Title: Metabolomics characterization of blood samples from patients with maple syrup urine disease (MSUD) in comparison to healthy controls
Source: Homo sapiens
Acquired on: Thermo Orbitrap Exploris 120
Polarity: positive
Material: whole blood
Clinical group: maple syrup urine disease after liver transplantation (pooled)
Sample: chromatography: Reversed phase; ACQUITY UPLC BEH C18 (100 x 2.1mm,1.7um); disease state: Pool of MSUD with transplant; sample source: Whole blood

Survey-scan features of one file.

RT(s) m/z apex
70 86.0966 1.6e7
71 86.0966 1.7e7
71 86.0966 1.7e7
71 79.0179 2.0e6
71 90.5260 2.3e6
72 86.0966 1.9e7
72 205.0641 2.4e6
72 132.1019 1.5e8
72 86.0966 3.7e7
73 132.1019 1.7e8
73 86.0966 3.8e7
73 90.5260 2.5e6
73 308.0856 2.0e6
74 86.0966 3.7e7
74 86.0966 3.9e7
75 132.1019 1.5e8
75 158.9613 1.9e6
75 86.0966 2.5e7
76 79.0179 1.7e6
76 86.0966 2.0e7
77 90.5260 2.4e6
77 86.0966 1.7e7
78 132.1020 7.5e7
78 86.0966 1.6e7
79 79.0179 2.0e6
80 86.0966 1.2e7
80 158.9613 2.3e6
81 86.0966 2.4e7
81 86.0966 4.0e7
81 202.0777 1.8e6
82 132.1019 2.2e8
82 87.1000 1.8e6
83 86.0966 4.0e7
83 132.1019 1.7e8
83 86.0966 3.2e7
84 90.5260 1.9e6
84 133.1054 8.2e6
86 86.0966 1.8e7
86 158.9613 2.4e6
86 132.1019 1.0e8
86 86.0966 1.9e7
87 132.1019 9.8e7
88 90.5260 1.8e6
88 86.0966 1.3e7
93 266.9666 1.7e6
93 158.9613 2.8e6
93 186.9562 1.7e6
94 188.1155 5.1e7
94 327.5964 2.6e7
94 365.2106 2.8e6
94 245.6290 2.3e6
94 376.6148 2.0e6
94 427.2243 2.0e6
94 516.7278 1.9e6
94 328.5942 1.8e6
94 391.2274 1.7e6
94 307.0832 4.9e7
94 218.1387 4.7e7
94 349.0544 2.5e7
94 241.1547 2.1e7
94 229.1547 7.4e6
94 375.2238 7.3e6
94 153.0660 5.1e6
94 137.0459 4.7e6
94 613.1598 4.0e6
94 308.0813 3.8e6
94 366.1329 2.9e6
94 380.1122 2.6e6
94 260.1969 2.3e6
94 247.1018 2.1e6
94 269.0880 2.1e6
94 297.1683 2.0e6
94 697.1022 1.9e6
94 709.7920 1.1e7
94 710.2214 1.0e7
94 621.5694 4.3e6
94 709.6487 4.2e6
94 827.7554 3.0e6
94 422.1592 2.1e6
94 162.0585 2.0e6
94 295.1289 1.8e6
95 166.0861 4.5e8
95 167.0895 4.5e7
95 710.0784 1.3e7
95 709.9351 1.2e7
95 828.0899 1.1e7
95 827.9230 8.0e6
95 828.4240 7.2e6
95 209.0921 5.5e6
95 621.3191 5.5e6
95 710.3645 4.9e6
95 621.1936 4.7e6
95 215.0485 4.6e6
95 621.4444 4.3e6
95 710.5078 3.2e6
95 149.0598 2.9e6
95 828.7583 2.8e6
95 195.1227 2.1e6
95 131.0493 1.8e6
95 120.0810 5.5e7
